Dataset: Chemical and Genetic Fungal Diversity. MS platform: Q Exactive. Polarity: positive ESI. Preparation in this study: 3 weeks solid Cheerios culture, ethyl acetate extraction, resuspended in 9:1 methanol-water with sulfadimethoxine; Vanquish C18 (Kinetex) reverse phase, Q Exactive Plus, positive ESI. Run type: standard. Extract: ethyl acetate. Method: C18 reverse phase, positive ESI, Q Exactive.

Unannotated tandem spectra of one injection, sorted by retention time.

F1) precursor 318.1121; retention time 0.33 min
229.0742,4
236.0581,3
254.0690,10
272.0800,100
273.0835,5
278.0497,7
290.0906,29
295.0958,5

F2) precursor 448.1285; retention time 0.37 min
336.0028,19
336.0504,3
345.0160,8
374.0557,9
392.0656,100
392.1169,3
393.0686,12
431.1282,10
448.1271,15

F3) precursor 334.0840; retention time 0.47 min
158.9736,13
176.9839,8
252.0303,9
270.0417,83
271.0446,6
288.0522,100
289.0553,8
292.0647,3
293.0575,86
294.0610,8
311.0681,22
334.0843,5

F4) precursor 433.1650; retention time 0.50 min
214.1069,7
215.1106,11
232.0724,29
254.0687,11
260.0674,39
272.0803,100
290.0913,27
292.8361,8
310.8449,10
319.1093,29
333.0879,45
389.1144,6
414.2896,6
433.1638,29

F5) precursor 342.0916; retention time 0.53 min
109.1009,3
166.9816,6
277.0540,6
278.0497,100
279.0504,12
296.0600,11
301.0653,9
319.0762,42
320.0775,7

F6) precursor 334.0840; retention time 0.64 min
158.9735,13
176.9841,6
252.0304,6
270.0416,83
271.0446,6
288.0521,100
289.0552,9
293.0575,76
294.0606,7
311.0680,22
334.0840,6

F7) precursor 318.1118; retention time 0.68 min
229.0735,4
236.0581,4
254.0691,11
272.0800,100
273.0833,7
277.0538,4
278.0497,24
290.0905,31
295.0952,5

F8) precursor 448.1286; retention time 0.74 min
60.9824,3
118.0453,3
121.1171,3
229.0741,4
270.0413,4
336.0023,24
345.0176,5
348.8286,4
392.0654,100
393.0694,8
413.1090,4
413.7759,4
431.1245,6
448.1269,36

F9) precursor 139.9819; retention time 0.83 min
74.0962,4
80.9449,9
97.0646,4
98.9553,4
115.9698,4
116.9658,100
117.9657,5
139.9818,67

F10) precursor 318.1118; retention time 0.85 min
229.0740,4
236.0584,4
254.0693,11
272.0800,100
273.0834,6
277.0529,4
278.0497,22
290.0905,31
295.0958,7

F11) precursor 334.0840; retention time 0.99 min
158.9736,14
176.9843,7
252.0305,8
270.0417,82
271.0441,6
288.0522,100
289.0550,8
293.0576,71
294.0605,6
311.0681,19
334.0837,5

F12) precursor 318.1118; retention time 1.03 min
229.0736,4
254.0691,10
272.0801,100
273.0832,6
277.0536,3
278.0498,24
290.0905,31
295.0949,4

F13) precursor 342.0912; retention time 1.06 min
109.1010,4
166.9819,8
277.0533,5
278.0496,100
279.0515,12
296.0604,10
301.0655,9
319.0760,40
320.0784,5

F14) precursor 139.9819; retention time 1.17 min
74.0963,6
80.9449,8
97.0646,3
98.9552,4
115.9697,3
116.9658,100
117.9657,5
139.9818,67

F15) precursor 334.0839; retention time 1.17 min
158.9736,15
176.9839,9
252.0305,9
270.0417,87
271.0443,6
288.0522,100
289.0551,6
293.0575,72
294.0612,6
311.0680,19
334.0836,5

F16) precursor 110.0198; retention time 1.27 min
67.0542,8
77.9986,7
81.0698,3
87.0039,100
96.0091,12

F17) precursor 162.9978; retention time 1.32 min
80.9449,9
84.9596,4
98.9553,4
107.0854,3
116.9659,30
117.0696,5
135.0802,4
138.9856,4
139.9819,100
140.0294,12
140.9817,6
145.0646,4

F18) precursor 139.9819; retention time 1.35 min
74.0963,6
80.9449,8
97.0646,3
98.9552,4
115.9698,4
116.9659,100
117.9657,6
139.9818,68

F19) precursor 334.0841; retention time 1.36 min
158.9736,11
176.9840,7
224.0361,3
252.0306,9
270.0417,82
271.0446,6
288.0522,100
289.0558,7
293.0576,76
294.0609,6
311.0680,22
334.0838,5

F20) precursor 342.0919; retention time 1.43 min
166.9814,4
277.0531,7
278.0495,100
279.0501,11
296.0605,10
301.0663,6
319.0763,30
320.0774,5

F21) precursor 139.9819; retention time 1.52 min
74.0963,6
80.9448,9
97.0645,3
98.9552,4
115.9697,5
116.9658,100
117.9657,6
139.9818,69

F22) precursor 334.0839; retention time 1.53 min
158.9735,17
176.9840,9
224.0361,3
252.0306,8
270.0416,85
271.0443,7
288.0521,100
289.0548,7
293.0574,65
294.0607,6
311.0679,17
334.0837,4

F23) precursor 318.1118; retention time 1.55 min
236.0576,3
254.0687,11
272.0799,100
273.0836,6
277.0533,4
278.0495,25
290.0904,32
295.0956,7

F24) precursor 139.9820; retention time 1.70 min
74.0963,6
80.9449,8
97.0646,3
98.9552,4
115.9697,4
116.9659,100
117.9657,5
139.9818,69

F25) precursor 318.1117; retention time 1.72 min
229.0736,4
254.0690,11
272.0799,100
273.0833,7
277.0531,4
278.0495,25
290.0902,33
295.0955,6

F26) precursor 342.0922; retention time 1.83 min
109.1010,4
166.9817,5
277.0541,7
278.0495,100
279.0515,11
296.0606,8
301.0660,7
319.0759,36
320.0779,5

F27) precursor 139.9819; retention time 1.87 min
74.0963,6
80.9449,9
97.0647,4
98.9553,4
115.9698,4
116.9659,100
117.9658,6
139.9819,68

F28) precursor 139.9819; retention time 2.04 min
74.0963,8
80.9449,8
97.0647,3
98.9553,4
115.9697,4
116.9659,100
117.9657,6
139.9819,65

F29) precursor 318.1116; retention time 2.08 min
211.0635,3
229.0741,5
236.0568,4
254.0689,14
272.0799,100
273.0838,5
277.0530,4
278.0495,18
290.0904,31
295.0952,4

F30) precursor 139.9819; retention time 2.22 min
56.9650,4
74.0963,10
80.9449,8
95.0853,3
97.0647,4
98.9552,4
115.9699,4
116.9659,100
117.9658,5
121.0282,3
139.9819,68
